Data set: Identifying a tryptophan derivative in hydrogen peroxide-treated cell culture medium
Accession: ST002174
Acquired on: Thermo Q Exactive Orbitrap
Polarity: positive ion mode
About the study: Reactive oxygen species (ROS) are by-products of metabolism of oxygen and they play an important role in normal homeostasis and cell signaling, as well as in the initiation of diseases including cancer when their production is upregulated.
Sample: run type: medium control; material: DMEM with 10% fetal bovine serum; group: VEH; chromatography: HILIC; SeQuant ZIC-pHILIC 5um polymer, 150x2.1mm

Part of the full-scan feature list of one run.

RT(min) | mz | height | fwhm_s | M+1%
10.71 | 121.062 | 2.3e5 | 12 | -
10.71 | 84.045 | 2.3e5 | 12 | -
10.71 | 465.105 | 2.2e5 | 10 | -
10.71 | 120.137 | 1.8e5 | 9 | -
10.71 | 119.994 | 1.5e5 | 9 | -
10.71 | 115.404 | 1.0e5 | 19 | -
10.74 | 347.602 | 3.5e5 | 12 | -
10.74 | 208.061 | 2.5e5 | 13 | -
10.74 | 384.156 | 1.8e5 | 7 | -
10.74 | 221.018 | 1.6e5 | 14 | -
10.74 | 553.167 | 1.6e5 | 9 | -
10.74 | 276.190 | 1.4e5 | 7 | -
10.74 | 542.066 | 1.3e5 | 17 | -
10.74 | 104.088 | 1.3e5 | 15 | -
10.74 | 353.432 | 1.2e5 | 9 | -
10.74 | 98.060 | 1.0e5 | 12 | -
10.74 | 180.044 | 8.7e4 | 26 | -
10.76 | 78.068 | 2.4e5 | 12 | -
10.76 | 686.096 | 2.1e5 | 18 | 33
10.76 | 102.074 | 1.4e5 | 13 | -
10.76 | 74.072 | 1.2e5 | 10 | -
10.76 | 97.076 | 1.1e5 | 11 | -
10.76 | 133.842 | 9.3e4 | 15 | -
10.76 | 69.813 | 7.8e4 | 14 | -
10.76 | 100.531 | 6.3e4 | 8 | -
10.79 | 421.131 | 1.9e5 | 11 | -
10.79 | 343.163 | 1.8e5 | 9 | -
10.79 | 157.079 | 1.8e5 | 12 | -
10.79 | 132.498 | 1.4e5 | 13 | -
10.79 | 131.657 | 1.3e5 | 7 | -
10.79 | 491.179 | 1.2e5 | 8 | -
10.79 | 494.085 | 1.2e5 | 11 | -
10.79 | 131.660 | 1.1e5 | 8 | -
10.79 | 102.037 | 7.0e4 | 10 | -
10.79 | 75.100 | 6.4e4 | 17 | -
10.82 | 300.644 | 2.0e5 | 36 | -
10.82 | 142.047 | 2.0e5 | 13 | -
10.82 | 154.058 | 1.1e5 | 7 | -
10.82 | 87.079 | 1.1e5 | 8 | -
10.82 | 125.038 | 5.1e4 | 7 | -
10.85 | 164.029 | 3.4e5 | 14 | -
10.85 | 250.050 | 9.7e4 | 9 | -
10.85 | 174.127 | 7.1e4 | 16 | -
10.85 | 72.056 | 4.3e4 | 7 | -
10.87 | 130.063 | 1.1e5 | 9 | -
10.89 | 156.113 | 3.1e5 | 22 | -
10.89 | 129.066 | 2.2e5 | 12 | -
10.89 | 135.080 | 8.4e4 | 7 | -
10.89 | 419.314 | 6.7e4 | 27 | -
10.89 | 94.079 | 6.4e4 | 10 | -
10.89 | 168.032 | 5.6e4 | 6 | -
10.89 | 195.122 | 4.3e4 | 6 | -
10.89 | 84.064 | 4.0e4 | 12 | -
10.89 | 105.043 | 3.9e4 | 9 | -
10.89 | 129.102 | 3.5e4 | 7 | -
10.89 | 363.183 | 2.7e4 | 7 | -
10.92 | 212.038 | 1.2e5 | 25 | -
10.92 | 210.054 | 1.2e5 | 11 | -
10.92 | 124.087 | 8.7e4 | 27 | -
10.92 | 200.040 | 7.5e4 | 9 | -
10.92 | 167.033 | 7.2e4 | 12 | -
10.92 | 260.073 | 7.1e4 | 12 | -
10.92 | 210.997 | 6.8e4 | 5 | -
10.92 | 290.119 | 6.5e4 | 6 | -
10.92 | 136.062 | 6.4e4 | 9 | -
10.92 | 190.107 | 5.4e4 | 14 | -
10.92 | 217.129 | 5.1e4 | 7 | -
10.92 | 277.127 | 4.4e4 | 10 | -
10.92 | 193.094 | 4.3e4 | 9 | -
10.95 | 131.082 | 2.6e5 | 12 | -
10.95 | 90.009 | 1.8e5 | 9 | -
10.95 | 134.110 | 1.6e5 | 13 | -
10.95 | 90.102 | 1.4e5 | 11 | -
10.95 | 134.019 | 1.2e5 | 7 | -
10.95 | 117.076 | 1.1e5 | 11 | -
10.95 | 194.077 | 1.1e5 | 11 | -
10.95 | 155.970 | 9.8e4 | 9 | -
10.95 | 94.046 | 9.5e4 | 12 | -
10.95 | 244.078 | 9.4e4 | 17 | -
10.95 | 94.079 | 8.7e4 | 10 | -
10.95 | 242.097 | 7.0e4 | 7 | -
10.95 | 219.026 | 5.3e4 | 9 | -
10.97 | 203.222 | 3.0e5 | 34 | -
10.97 | 95.061 | 2.9e5 | 17 | -
10.97 | 157.073 | 2.6e5 | 18 | -
10.97 | 230.095 | 2.5e5 | 11 | -
10.97 | 93.045 | 1.7e5 | 15 | -
10.97 | 212.150 | 1.1e5 | 29 | -
10.97 | 117.082 | 7.4e4 | 10 | -
10.97 | 209.051 | 5.5e4 | 10 | -
10.97 | 268.102 | 5.0e4 | 11 | -
10.97 | 194.032 | 5.0e4 | 10 | -
10.97 | 476.128 | 3.5e4 | 6 | -
10.97 | 387.151 | 2.9e4 | 5 | -
10.97 | 377.202 | 2.6e4 | 10 | -
10.99 | 152.126 | 2.4e5 | 5 | -
10.99 | 167.092 | 1.0e5 | 16 | -
10.99 | 383.115 | 8.6e4 | 10 | -
10.99 | 111.055 | 8.4e4 | 31 | -
10.99 | 111.069 | 4.1e4 | 11 | -
10.99 | 200.066 | 4.0e4 | 9 | -
10.99 | 290.083 | 3.8e4 | 5 | -
11.01 | 89.068 | 1.6e5 | 14 | -
11.01 | 156.182 | 9.5e4 | 9 | -
11.01 | 165.203 | 9.0e4 | 7 | -
11.01 | 233.076 | 7.9e4 | 10 | -
11.01 | 100.056 | 7.0e4 | 18 | -
11.01 | 198.096 | 7.0e4 | 11 | -
11.01 | 238.091 | 6.9e4 | 14 | -
11.01 | 367.163 | 4.3e4 | 14 | -
11.01 | 256.107 | 3.8e4 | 10 | -
11.03 | 156.042 | 2.5e5 | 10 | -
11.03 | 237.089 | 1.9e5 | 10 | -
11.03 | 72.081 | 1.0e5 | 24 | -
11.03 | 357.070 | 6.5e4 | 6 | -
11.03 | 118.103 | 5.6e4 | 11 | -
11.03 | 235.083 | 5.3e4 | 7 | -
11.03 | 193.080 | 4.8e4 | 5 | -
11.03 | 412.112 | 4.7e4 | 13 | -
11.03 | 194.153 | 4.1e4 | 7 | -
11.03 | 141.051 | 4.0e4 | 8 | -
11.03 | 117.066 | 3.2e4 | 11 | -
11.05 | 196.056 | 3.2e5 | 10 | -
11.05 | 165.050 | 3.1e5 | 12 | -
11.05 | 309.093 | 2.7e5 | 15 | -
11.05 | 165.127 | 2.7e5 | 20 | -
11.05 | 195.087 | 1.5e5 | 11 | -
11.05 | 163.132 | 1.4e5 | 30 | -
11.05 | 294.205 | 8.4e4 | 30 | -
11.05 | 235.912 | 6.1e4 | 8 | -
11.05 | 376.174 | 5.7e4 | 8 | -
11.05 | 301.146 | 4.9e4 | 8 | -
11.05 | 228.231 | 3.7e4 | 13 | -
11.08 | 104.107 | 3.4e5 | 9 | -
11.08 | 258.185 | 2.8e5 | 4 | -
11.08 | 149.083 | 2.6e5 | 7 | -
11.08 | 333.082 | 2.0e5 | 9 | -
11.08 | 355.287 | 1.9e5 | 25 | -
11.08 | 284.106 | 1.4e5 | 4 | -
11.08 | 121.088 | 1.2e5 | 4 | -
11.08 | 182.103 | 1.1e5 | 10 | -
11.08 | 112.087 | 9.9e4 | 30 | -
11.08 | 125.038 | 8.8e4 | 9 | -
11.08 | 330.072 | 7.8e4 | 13 | -
11.08 | 347.142 | 7.8e4 | 7 | -
11.08 | 194.084 | 6.7e4 | 19 | -
11.08 | 221.116 | 6.3e4 | 23 | -
11.08 | 534.252 | 5.3e4 | 18 | -
11.11 | 156.065 | 3.5e5 | 13 | -
11.11 | 310.097 | 2.9e5 | 11 | -
11.11 | 173.071 | 2.2e5 | 14 | -
11.11 | 157.048 | 2.1e5 | 14 | -
11.11 | 231.066 | 1.1e5 | 14 | -
11.11 | 341.125 | 8.1e4 | 13 | -
11.13 | 151.956 | 2.0e5 | 7 | -
11.13 | 230.070 | 1.7e5 | 13 | -
11.13 | 152.224 | 1.5e5 | 10 | -
11.13 | 152.065 | 1.4e5 | 14 | -
11.13 | 152.118 | 1.1e5 | 14 | -
11.13 | 218.064 | 9.4e4 | 10 | -
11.13 | 325.147 | 9.2e4 | 11 | -
11.13 | 135.091 | 8.4e4 | 15 | -
11.13 | 104.081 | 8.1e4 | 14 | -
11.13 | 105.104 | 5.6e4 | 10 | -
11.16 | 103.051 | 2.6e5 | 13 | -
11.16 | 172.073 | 2.3e5 | 13 | -
11.16 | 148.106 | 1.8e5 | 14 | -
11.16 | 151.123 | 1.6e5 | 13 | -
11.16 | 102.068 | 1.5e5 | 8 | -
11.16 | 215.088 | 1.4e5 | 13 | -
11.16 | 147.095 | 1.3e5 | 10 | -
11.16 | 171.076 | 1.2e5 | 13 | -
11.16 | 302.175 | 1.2e5 | 10 | -
11.16 | 321.071 | 9.6e4 | 10 | -
11.16 | 148.060 | 9.6e4 | 10 | -
11.16 | 450.174 | 9.1e4 | 10 | -
11.16 | 112.023 | 8.0e4 | 9 | -
11.16 | 101.071 | 7.4e4 | 20 | -
11.16 | 130.023 | 6.5e4 | 13 | -
11.16 | 130.077 | 5.9e4 | 8 | -
11.16 | 215.222 | 5.4e4 | 10 | -
11.18 | 83.060 | 3.4e5 | 13 | -
11.18 | 175.089 | 2.2e5 | 16 | -
11.18 | 136.071 | 1.8e5 | 14 | -
11.18 | 277.107 | 1.7e5 | 10 | -
11.18 | 151.574 | 1.3e5 | 15 | -
11.18 | 152.614 | 1.2e5 | 18 | -
11.18 | 156.138 | 1.2e5 | 18 | -
11.18 | 82.052 | 1.0e5 | 14 | -
11.18 | 90.063 | 9.6e4 | 14 | -
11.18 | 129.084 | 8.0e4 | 24 | -
11.18 | 133.841 | 7.8e4 | 16 | -
11.18 | 492.210 | 3.8e4 | 11 | -
11.22 | 251.036 | 3.6e5 | 8 | -
11.22 | 152.319 | 2.7e5 | 14 | -
11.22 | 125.996 | 2.6e5 | 11 | -
11.22 | 135.153 | 2.3e5 | 7 | -
11.22 | 88.013 | 2.3e5 | 13 | -
11.22 | 196.082 | 2.2e5 | 13 | -
11.22 | 553.206 | 2.1e5 | 7 | -
